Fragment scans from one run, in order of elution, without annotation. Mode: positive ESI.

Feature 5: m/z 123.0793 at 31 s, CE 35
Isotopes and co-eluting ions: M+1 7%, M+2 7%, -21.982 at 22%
{50.0084/9;66.0646/9;71.9431/9;82.0531/100;108.8803/10}

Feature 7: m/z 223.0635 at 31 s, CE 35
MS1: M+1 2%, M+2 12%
{50.5169/85;53.8373/85;81.7972/95;82.8917/77;92.9201/88;114.0658/100;166.6090/91}

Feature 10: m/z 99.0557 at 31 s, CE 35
{56.9430/6;56.9655/100;57.9355/7;72.9378/5;87.0046/41;88.0048/11;96.0097/6;97.0100/10;99.0557/6}

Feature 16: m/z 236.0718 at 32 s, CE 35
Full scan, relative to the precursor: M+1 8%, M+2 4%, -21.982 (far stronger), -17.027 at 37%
{57.0706/37;63.9374/18;84.9603/100;95.8809/21;113.9640/63;131.9744/28;179.1069/40;211.9016/29;211.9272/23;211.9440/21;212.9401/71;230.8807/37;230.9509/79;231.1570/20}

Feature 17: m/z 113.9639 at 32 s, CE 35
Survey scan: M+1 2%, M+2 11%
{72.9378/100;90.9482/26;113.9640/17}

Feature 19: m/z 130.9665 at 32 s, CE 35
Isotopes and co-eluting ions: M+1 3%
{71.9300/45;72.9378/15;78.9977/11;88.9085/9;88.9532/4;89.9069/6;89.9404/90;90.9481/7;97.0081/84;107.9508/94;120.0238/24;125.9611/100;130.9665/50}

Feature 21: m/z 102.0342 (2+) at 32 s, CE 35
{55.0550/37;56.9655/11;59.0499/13;59.0611/13;60.0451/4;60.9584/12;60.9872/9;67.5106/5;74.0607/23;78.9977/22;79.0185/11;83.0498/14;88.0238/8;97.0081/100;120.0238/15}

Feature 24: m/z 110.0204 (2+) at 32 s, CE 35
{67.0549/52;67.9356/34;68.0502/23;68.9356/7;68.9433/18;68.9632/5;68.9828/26;69.0454/10;77.9994/9;79.0548/8;81.0341/12;81.0534/7;81.0705/34;82.0144/17;82.0657/9;86.0069/6;86.9933/53;87.0046/83;96.0098/13;100.0248/66;105.0037/100;110.0185/9;113.9638/17;118.0351/25;123.0142/21;128.0195/12;131.9743/9;220.0058/22}

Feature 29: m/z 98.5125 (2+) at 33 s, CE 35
{56.9655/100;72.9378/4;87.0046/46;96.0098/6;113.9640/16;131.9744/9}

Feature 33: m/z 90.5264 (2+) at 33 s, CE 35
{56.9655/100;58.5053/6;67.5106/30;72.9378/10;76.5158/24;77.9993/5;79.0184/26;87.0046/68;88.0237/19;96.0098/12;108.9585/6;113.9639/46;131.9743/29}

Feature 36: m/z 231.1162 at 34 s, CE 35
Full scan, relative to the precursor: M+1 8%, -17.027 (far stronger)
{84.9603/47;91.0812/21;102.9707/25;126.1635/20;141.0005/30;181.0797/19;182.1046/19;185.0487/20;193.0329/20;207.2212/20;221.9438/100}

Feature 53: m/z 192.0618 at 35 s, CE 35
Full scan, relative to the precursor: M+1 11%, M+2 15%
{84.9603/5;100.0248/13;105.0036/6;110.0090/11;118.0352/7;128.0194/100;129.0198/5;130.0169/6;132.9028/6;146.0298/31;147.9913/5;156.9968/8;185.9852/4}

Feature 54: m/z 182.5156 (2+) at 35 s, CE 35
{102.0223/7;117.9907/18;127.4783/14;136.0010/17;136.4835/58;138.9862/11;145.4888/100;145.9892/7;147.9915/37;154.4940/10;156.9968/50;157.4973/4;159.0169/4;190.9886/5;199.9887/9}

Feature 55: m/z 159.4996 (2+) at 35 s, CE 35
{117.9907/19;127.4783/15;132.9644/4;136.0010/18;136.4835/63;138.9862/6;141.9696/6;144.4723/5;145.4888/100;145.9893/7;147.9914/19;153.4775/6;154.4940/8;156.9968/21;177.0608/5}

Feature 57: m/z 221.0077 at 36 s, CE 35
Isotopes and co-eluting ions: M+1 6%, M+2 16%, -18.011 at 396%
{82.0144/6;84.9603/9;100.0248/26;118.0352/12;128.0194/10;168.9980/5;179.9811/65;185.9855/5;197.9917/100;205.9575/5;208.9764/10;214.9542/5}

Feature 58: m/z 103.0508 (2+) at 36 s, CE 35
{56.9655/100;58.5053/7;60.9584/52;60.9961/7;67.5106/31;70.0132/12;71.0298/10;74.0607/11;76.5158/20;79.0185/86;79.5201/5;80.0350/17;84.0119/25;84.9603/43;88.0237/61;88.5169/11;100.0248/15;118.0351/6;120.0327/40}

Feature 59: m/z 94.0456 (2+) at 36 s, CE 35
{62.0245/6;71.0297/100;80.0350/24}

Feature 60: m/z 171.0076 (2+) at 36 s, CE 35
{127.4784/10;129.0199/9;130.0169/11;132.9644/4;136.4835/46;138.9862/5;141.9697/6;144.4723/6;145.4888/100;145.9893/8;147.0305/5;147.9915/22;148.0275/5;153.4776/9;154.4941/17;156.9968/35}

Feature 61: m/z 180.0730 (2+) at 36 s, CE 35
{57.0706/34;82.0144/28;100.0248/81;118.0352/25;128.0195/5;129.0257/8;133.0347/5;135.4671/4;136.4835/21;138.0310/6;138.9862/6;141.9697/7;144.4723/12;145.4888/50;145.9892/5;147.9915/23;153.4776/21;154.4940/11;156.0505/10;156.9968/38;174.9758/5;197.9917/100;216.0175/6;234.0281/7;239.0334/74;240.0352/7;242.9505/5;257.0439/38}

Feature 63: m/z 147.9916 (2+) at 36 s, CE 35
{64.9280/10;105.9542/4;123.9645/100;145.4886/8;219.0619/13}

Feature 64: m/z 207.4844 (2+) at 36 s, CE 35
{84.9603/100;102.0223/23;102.9707/16;128.0194/42;165.4788/19;171.9879/53;172.4862/70;172.9865/17;180.9931/12;181.4914/15;181.9656/46;183.4960/26;183.9747/27;183.9945/32;184.4684/17;189.9546/15;190.9710/19;193.4737/62;201.9379/13;201.9848/40;202.4790/16;205.4572/17;210.9432/24;214.4626/12;242.9507/24;258.9281/34;265.9665/38;276.9385/18}

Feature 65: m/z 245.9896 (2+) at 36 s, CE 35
{170.4709/24;171.4874/19;173.9900/14;179.4762/100;179.9760/26;180.4747/30;180.9823/21;181.9783/24;182.9955/73;188.4815/24;192.0008/12;197.9919/12;198.9422/11;198.9926/32;199.9887/41;210.4755/13;216.9528/44;221.9820/18;231.4557/24;231.9561/14;234.9635/28;239.9687/49;257.9794/15;258.9282/16;378.8645/16;396.8752/41;398.8728/14;414.8856/16}

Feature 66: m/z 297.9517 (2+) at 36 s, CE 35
{84.9603/7;128.0194/9;219.9479/5;222.4504/15;222.9507/9;223.4494/10;231.4557/100;231.9562/56;232.4547/64;232.9550/12;233.9582/6;234.9574/5;240.4610/7;240.9614/5;241.4601/6;242.9638/28;243.4644/18;243.9628/21;244.4631/4;257.2562/6;259.9365/4;263.2596/7;263.9254/5;339.8851/6;340.8839/4;518.8456/23;519.8462/14;520.8434/18}

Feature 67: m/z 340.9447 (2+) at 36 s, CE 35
{84.9603/48;128.0194/21;219.9609/15;237.9715/100;255.9821/33;293.9131/23;294.4140/16;294.9118/23;302.9010/19;302.9189/62;303.4190/46;303.9178/63;305.4214/31;305.9217/23;306.4204/33;311.9065/59;311.9246/20;312.4068/31;312.9051/19;312.9234/25;314.4266/57;314.9272/44;315.4260/54;317.9284/32;320.9119/35;321.4121/19;332.8956/18;335.9387/38}

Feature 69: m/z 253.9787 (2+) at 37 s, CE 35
{84.9603/40;170.4706/19;175.9570/38;179.4761/100;179.9762/13;184.9623/15;188.4814/26;206.9563/16;212.9226/24;219.8641/17;227.9363/61;228.4371/16;228.9350/17;230.9331/59;231.4558/27;236.9418/66;237.4427/21;237.9410/21;239.4448/31;245.9476/16;248.4498/26;248.9424/26;394.8423/20;396.8749/44;412.8529/57;414.8502/14;414.8860/23;430.8634/47}

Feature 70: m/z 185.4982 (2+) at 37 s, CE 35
{84.9603/20;128.0194/16;131.9961/6;138.4799/5;141.0013/35;141.5019/6;145.4887/8;147.4851/14;149.5086/7;150.0066/100;150.5070/17;151.0046/9;152.5092/5;158.9936/5;159.0118/11;161.5145/9;162.4821/8;167.9684/4;169.4603/4;171.4874/69;171.9879/13;180.4927/21;182.9955/9;214.9556/9;232.9661/5;237.9716/7}

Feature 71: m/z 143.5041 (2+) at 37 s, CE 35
{100.0247/4;119.4896/4;128.4948/21;128.9952/7;129.4934/7;130.9975/8;137.5000/79;138.0005/23;138.4986/26;140.0027/36;140.5032/12;141.0012/13;146.4873/4;149.0080/100;149.5085/37;150.0066/36}

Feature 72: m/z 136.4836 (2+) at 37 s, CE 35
{51.4113/7;56.9655/22;82.0143/8;100.0247/24;108.0527/9;110.5266/11;112.5603/9;113.0087/18;114.0402/49;115.7430/7;118.0353/11;121.0648/7;124.5240/17;124.5422/9;124.5604/9;130.4922/10;131.0191/100;132.0506/45;133.5292/9;133.5655/12;139.4974/11;141.9696/8;149.0292/12;154.0350/12;170.3983/7;190.9531/8;216.0637/69;216.0771/49}

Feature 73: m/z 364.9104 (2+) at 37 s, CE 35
{84.9603/42;100.0248/23;128.0194/86;237.9716/58;296.9101/42;298.4092/22;304.8987/21;305.9159/28;317.9058/21;318.4040/25;326.9113/62;327.4093/100;327.9096/45;329.8922/42;329.9127/23;330.2238/26;335.8953/21;335.9164/34;336.4145/78;336.8896/29;336.9150/28;338.9179/35;339.8860/33;340.8840/25;434.8203/24;442.8282/39;443.3291/32;443.8274/39}

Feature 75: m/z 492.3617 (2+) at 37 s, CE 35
{84.9603/27;128.0194/16;214.9519/8;383.8956/5;425.8138/5;433.8221/39;434.3225/33;434.8210/50;435.3206/17;442.8277/78;443.3279/64;443.8267/100;444.3266/31;445.3322/10;445.8329/8;446.3258/12;451.8340/24;452.3342/22;452.8329/33;453.3329/12;454.3397/10;454.8401/8;455.3349/13;641.2440/6;641.7429/7;642.2421/6;642.7413/6;643.2418/6}

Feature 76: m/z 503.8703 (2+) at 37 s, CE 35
{84.9603/75;102.9707/12;128.0194/20;433.8224/36;434.3230/36;434.8219/52;435.3215/19;442.8280/80;443.3285/61;443.8271/100;444.3275/36;445.3329/15;445.8331/12;446.3295/14;451.8340/29;452.3345/24;452.8329/32;453.3334/11;454.3425/11;455.3365/17;457.7894/12;640.7284/12;641.7331/13;649.2320/14;649.7316/32;650.2320/21;650.7312/21;651.2316/10}

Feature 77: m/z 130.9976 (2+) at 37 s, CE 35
{70.9804/6;84.0119/5;88.9531/32;88.9906/7;100.0248/6;102.0223/19;107.0012/11;112.0065/5;120.0327/11;124.9757/17;127.4783/10;128.4949/14;133.9809/55;134.4812/8;134.9787/7;136.4835/36;136.9843/6;137.5001/61;138.0004/4;140.0027/7;142.9863/10;145.4888/100;145.9893/17;146.4873/16;148.0274/6;149.0080/31;154.4940/17;215.8455/26}

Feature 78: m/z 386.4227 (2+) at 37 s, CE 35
{128.0194/20;145.4888/32;296.9100/47;297.4106/25;297.9088/30;305.9155/33;306.4157/24;306.9144/29;308.4180/36;308.9185/27;309.4169/32;317.4234/17;327.8830/26;328.8816/22;329.9007/27;332.8951/17;336.8887/40;337.3891/29;337.8877/45;343.4044/19;380.8976/100;381.8984/20;398.8730/18;398.9081/29;403.9134/18;654.7596/30;655.7596/19;656.7574/25}

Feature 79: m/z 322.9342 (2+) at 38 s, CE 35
{84.9603/19;128.0193/7;214.9556/8;219.9609/15;235.9251/6;237.9715/100;242.9506/9;244.9305/23;245.9292/8;255.9821/35;256.4385/5;265.4255/18;268.9448/9;274.4306/24;275.9035/8;276.9333/8;283.4357/7;284.9082/14;285.9077/6;285.9384/6;303.9035/5;312.9229/6;317.9283/8;318.0853/7;335.9388/10;550.8011/7;552.7966/9;570.8071/16}

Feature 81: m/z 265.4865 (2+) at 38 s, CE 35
{84.9603/14;142.9385/9;144.9343/9;164.9205/18;166.9162/14;179.4762/17;216.3953/11;216.4087/8;218.9835/55;224.9395/11;231.4556/17;236.9423/9;239.4452/6;241.9182/8;241.9340/7;241.9653/13;242.9505/100;247.9559/13;250.9388/17;258.9279/8;259.4284/7;259.9286/44;260.9248/20;260.9610/46;277.9393/26;278.9351/13;283.9770/21;396.8757/6}

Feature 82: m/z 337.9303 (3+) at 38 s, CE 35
{84.9602/86;128.0193/43;220.0934/15;296.8636/18;297.2347/44;297.5685/28;297.9005/37;303.2382/95;303.5720/67;303.9041/100;304.2377/33;309.2419/37;309.5756/29;309.9081/40;311.4077/17;311.9068/31;320.9121/18;332.8719/65;350.8822/26;390.8479/35;391.3484/20;391.8450/28;394.3679/19;395.3661/23;399.8538/23;400.8508/17;403.3740/17;404.3724/16}

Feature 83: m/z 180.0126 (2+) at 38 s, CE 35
{57.0706/6;82.0143/31;100.0247/80;118.0351/22;136.4835/10;141.9697/4;144.4722/9;145.4888/23;147.9914/11;153.4775/15;154.4939/5;156.9967/21;174.9757/5;197.9916/100;218.3132/5;239.0334/15;257.0438/7}

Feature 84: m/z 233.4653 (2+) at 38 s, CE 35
{84.9603/7;164.9204/37;169.4984/10;169.9967/12;170.4709/23;175.9571/8;179.4761/100;179.9767/13;188.4814/21;200.9697/5;205.4570/7;206.9558/15;207.4540/14;209.4767/33;209.9751/44;210.4751/12;214.4621/5;215.9613/9;216.4592/9;216.8372/10;218.4821/7;218.9807/9;378.8647/8;396.8751/37;397.8760/5;412.8524/7;414.8853/24;430.8624/6}

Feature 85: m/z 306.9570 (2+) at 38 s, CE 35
{164.9204/100;202.9261/9;228.9354/5;231.4557/29;231.9561/15;232.4547/18;237.9408/4;240.4433/18;240.4608/4;240.9438/5;242.9637/19;243.4642/12;243.9628/15;249.4488/12;249.9489/4;282.8823/6;300.8933/4;518.8453/8;519.8461/5;520.8439/7;536.8181/4}

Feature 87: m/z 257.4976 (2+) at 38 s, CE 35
{84.9603/38;128.0193/10;171.4874/24;173.9901/22;180.4926/11;182.9955/100;183.4960/23;192.0007/13;210.9519/58;215.6451/28;233.9275/11;233.9451/11;239.0334/16;242.4346/28;242.9334/40;242.9506/11;243.4338/11;245.4530/27;245.9538/12;246.4519/9;251.4396/57;251.9382/87;252.4384/27;260.9437/11;274.9054/18;380.8967/10;381.8984/10;382.8952/10}

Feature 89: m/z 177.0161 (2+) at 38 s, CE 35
{80.9484/5;114.0221/5;131.9962/5;132.4965/11;132.9945/7;136.0010/11;138.9990/6;140.0028/5;141.0013/22;141.5016/45;141.9996/26;144.4723/7;149.0080/11;150.0066/40;150.5070/100;151.0048/53;153.4775/10;154.0115/16;159.0501/8;194.9246/4;231.9950/4;242.9505/9;250.0055/4;265.9664/8}

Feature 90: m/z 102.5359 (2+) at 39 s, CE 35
{56.9655/60;58.5053/6;60.9512/100;60.9584/30;60.9961/5;67.5105/17;70.0133/6;76.5158/16;79.0184/57;84.0119/15;84.9602/18;88.0236/42;88.5169/4;119.9879/18;120.0326/23;137.9982/15}

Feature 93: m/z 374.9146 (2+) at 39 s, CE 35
{80.9484/100;82.9454/37;164.9205/6;346.9016/4}

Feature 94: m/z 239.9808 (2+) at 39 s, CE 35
{80.9484/37;82.9455/74;84.9603/43;102.9706/6;117.9907/10;119.9878/18;128.0191/6;136.0011/12;137.9982/25;180.8942/16;192.9858/14;198.8900/16;198.9258/6;215.9043/15;216.0173/9;216.9006/100;216.9364/9;216.9503/8;217.8609/16;217.8744/11;221.9420/10;233.9163/17;234.0280/23;234.9110/71;234.9608/21;251.9285/4;257.0436/23}

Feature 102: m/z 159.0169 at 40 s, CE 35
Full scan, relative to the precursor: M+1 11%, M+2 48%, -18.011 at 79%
{99.9803/14;117.9907/95;136.0010/100;141.0063/4;159.0169/5}

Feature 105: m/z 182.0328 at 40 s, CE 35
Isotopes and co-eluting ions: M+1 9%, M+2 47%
{99.9803/15;117.9907/100;136.0011/98;141.0065/7;159.0171/10}

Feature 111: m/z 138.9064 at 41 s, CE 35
{80.9484/100}

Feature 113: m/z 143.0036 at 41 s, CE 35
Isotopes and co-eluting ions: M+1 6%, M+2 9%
{60.9512/13;82.9455/13;101.9775/14;117.9908/5;118.9912/19;119.9878/99;136.0011/4;137.0017/20;137.9982/100}

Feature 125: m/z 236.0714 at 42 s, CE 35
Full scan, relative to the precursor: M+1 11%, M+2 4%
{80.9484/100;82.9455/33;98.9193/16;211.9524/4;212.9491/4}

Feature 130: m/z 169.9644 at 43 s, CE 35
{100.0248/11;105.0037/4;110.0090/13;110.9846/7;118.0352/8;128.0194/100;129.0199/11;146.0298/35;147.0309/5;152.0682/5}

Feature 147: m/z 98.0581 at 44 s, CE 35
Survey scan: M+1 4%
{56.9655/100;83.0348/8;98.0581/44}

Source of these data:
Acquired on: Thermo Q Exactive HF hybrid Orbitrap
Run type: pooled QC
Run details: material: Phytoplankton
Title: Kīlauea lava fuels phytoplankton bloom in the North Pacific Ocean - study of particulate metabolites
